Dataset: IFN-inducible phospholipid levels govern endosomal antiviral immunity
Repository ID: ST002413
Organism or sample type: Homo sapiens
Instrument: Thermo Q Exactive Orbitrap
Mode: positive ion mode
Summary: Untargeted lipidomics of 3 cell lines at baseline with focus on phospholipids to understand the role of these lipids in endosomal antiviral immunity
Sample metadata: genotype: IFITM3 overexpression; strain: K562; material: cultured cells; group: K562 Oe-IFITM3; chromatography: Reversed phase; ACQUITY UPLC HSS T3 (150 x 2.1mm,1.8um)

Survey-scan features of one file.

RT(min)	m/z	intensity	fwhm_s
1.84	474.826	1.1e4	53
1.84	125.071	9.4e3	266
1.84	335.992	6.1e3	60
1.87	243.183	5.6e4	7
1.87	521.336	2.9e4	7
1.87	238.953	1.0e4	121
1.87	214.180	9.2e3	58
1.87	155.148	9.0e3	42
1.87	160.097	6.5e3	18
1.87	284.996	6.3e3	106
1.87	142.035	1.1e4	148
1.87	236.995	9.8e3	94
1.87	618.418	8.9e3	8
1.87	141.989	8.7e3	218
1.87	279.042	7.7e3	117
1.87	338.930	5.9e3	35
1.90	315.890	1.0e4	86
1.90	354.867	9.7e3	67
1.90	272.222	8.0e3	16
1.90	136.076	6.4e3	22
1.90	458.848	5.8e3	18
1.93	338.904	7.7e3	66
1.93	185.118	5.8e3	29
1.93	297.917	1.9e4	85
1.93	319.899	1.3e4	80
1.93	804.200	7.7e3	4
1.93	141.091	7.3e3	20
1.93	394.822	7.1e3	58
1.93	852.567	6.8e3	7
1.93	344.985	6.0e3	13
1.93	225.196	5.9e3	11
1.93	152.071	5.9e3	80
1.96	357.914	7.4e3	71
1.96	242.284	2.4e4	5
1.96	222.055	2.3e4	131
1.96	398.830	1.3e4	59
1.96	196.004	6.7e3	146
1.96	327.202	6.4e3	20
1.96	416.803	6.0e3	16
1.99	243.102	5.4e4	4
1.99	348.217	4.1e4	4
1.99	189.055	2.6e4	4
1.99	321.170	2.6e4	4
1.99	362.233	2.1e4	4
1.99	319.166	2.0e4	4
1.99	278.139	1.6e4	4
1.99	335.932	1.3e4	91
1.99	170.118	1.2e4	344
1.99	155.148	9.8e3	13
1.99	256.986	7.0e3	117
1.99	202.129	5.8e3	9
2.02	181.015	4.8e4	278
2.02	183.062	4.3e4	173
2.02	243.119	1.2e4	148
2.02	176.023	8.6e3	149
2.02	142.086	6.3e3	145
2.02	193.159	6.1e3	24
2.02	183.113	6.0e3	20
2.05	238.015	2.4e4	146
2.05	167.049	1.6e4	148
2.05	136.022	1.2e4	15
2.05	132.134	8.8e3	20
2.06	166.052	1.3e4	138
2.06	155.148	1.0e4	15
2.08	281.943	1.2e4	153
2.08	316.948	1.1e4	110
2.08	262.238	1.1e4	4
2.08	207.138	5.8e3	111
2.09	218.212	1.9e4	4
2.09	259.097	1.4e4	227
2.09	139.087	8.5e3	221
2.09	421.336	7.9e3	147
2.09	294.905	6.2e3	51
2.09	400.351	6.2e3	48
2.09	239.978	6.0e3	43
2.09	171.132	5.9e3	42
2.11	168.113	7.5e3	245
2.11	275.935	7.5e3	75
2.11	403.139	6.2e4	4
2.11	284.093	3.2e4	4
2.11	283.095	2.2e4	5
2.11	168.139	1.1e4	5
2.11	442.338	1.1e4	6
2.11	183.098	8.4e3	141
2.11	240.066	8.2e3	73
2.11	701.473	7.8e3	5
2.11	208.133	6.2e3	38
2.14	185.086	6.9e3	77
2.14	360.113	1.2e4	11
2.14	132.133	1.1e4	31
2.14	155.148	9.9e3	15
2.14	185.059	7.9e3	139
2.14	255.965	7.2e3	118
2.18	156.009	6.5e3	127
2.20	158.013	4.3e4	201
2.20	255.207	9.0e3	186
2.20	157.989	6.6e3	110
2.21	228.196	7.1e4	70
2.21	139.018	2.9e4	206
2.21	199.076	2.6e4	221
2.21	236.957	2.5e4	142
2.21	338.869	1.0e4	108
2.21	294.941	7.4e3	44
2.21	188.128	6.9e3	31
2.21	764.514	6.8e3	11
2.21	139.076	6.7e3	7
2.21	229.180	6.7e3	105
2.21	166.087	6.3e3	104
2.21	164.107	5.7e3	7
2.23	433.150	5.7e4	4
2.23	237.955	3.4e4	149
2.23	183.010	1.8e4	236
2.23	237.990	1.3e4	121
2.23	199.015	1.0e4	180
2.23	239.128	7.0e3	11
2.24	516.209	1.3e4	40
2.24	278.932	1.3e4	148
2.24	155.148	1.1e4	26
2.24	241.026	9.1e3	152
2.24	235.170	7.2e3	95
2.24	139.112	6.2e3	11
2.26	225.196	1.1e4	11
2.26	244.954	6.5e3	42
2.27	222.149	5.7e3	24
2.30	202.994	1.9e4	251
2.30	400.351	6.8e3	7
2.30	720.487	6.7e3	7
2.30	305.157	6.4e3	7
2.30	210.135	6.0e3	31
2.32	299.916	7.9e3	145
2.32	202.000	7.8e3	128
2.32	201.072	7.2e3	115
2.33	372.319	7.0e3	148
2.35	199.039	7.8e4	256
2.35	230.212	1.7e4	3
2.35	181.122	7.8e3	183
2.35	253.180	5.8e3	20
2.36	509.207	2.5e4	4
2.36	217.950	8.3e3	137
2.39	157.975	2.0e4	269
2.41	266.175	4.7e4	4
2.41	132.133	1.2e4	26
2.41	166.123	8.2e3	254
2.42	200.023	2.5e4	249
2.42	500.380	8.9e3	9
2.42	193.159	7.6e3	97
2.42	401.160	7.3e3	5
2.42	141.091	7.0e3	14
2.45	239.164	6.6e3	30
2.48	201.002	3.2e4	271
2.48	204.090	8.9e3	174
2.48	156.160	6.6e3	7
2.48	515.008	6.2e3	48
2.48	141.005	5.9e3	73
2.48	165.139	5.7e3	33
2.48	417.801	5.7e3	7
2.50	200.004	2.0e4	245
2.50	300.974	8.9e3	144
2.51	175.985	1.3e4	185
2.53	315.264	2.0e4	4
2.54	250.178	2.9e4	46
2.54	286.249	1.7e4	28
2.54	229.199	8.6e3	86
2.56	177.044	1.5e4	257
2.56	279.094	7.4e3	4
2.56	182.154	5.9e3	18
2.57	132.133	1.2e4	13
2.57	185.022	1.1e4	205
2.57	278.992	8.5e3	134
2.57	152.144	5.8e3	54
2.60	283.118	1.3e4	5
2.60	403.175	7.6e3	4
2.60	175.001	9.3e3	221
2.60	217.050	9.2e3	135
2.63	211.169	9.1e3	275
2.63	176.983	3.2e4	251
2.63	237.185	1.1e4	493
2.63	175.148	7.3e3	116
2.66	255.196	1.2e4	527
2.66	613.159	7.3e3	7
2.66	187.127	6.6e3	11
2.66	305.157	6.2e3	15
2.66	256.890	5.7e3	30
2.69	373.128	4.5e4	4
2.69	127.127	9.7e3	21
2.69	208.133	5.9e3	25
2.69	198.160	5.8e3	26
2.72	202.129	6.3e3	90
2.72	155.149	1.2e4	26
2.72	204.940	6.4e3	35
2.75	409.162	3.8e4	4
2.75	404.207	3.5e4	4
2.75	425.136	3.2e4	4
2.75	432.238	6.7e3	4
2.75	172.976	2.4e4	218
2.75	474.285	1.7e4	4
2.75	241.180	8.1e3	168
2.75	219.013	6.0e3	5
2.78	263.082	2.9e4	4
2.79	256.961	1.3e4	93
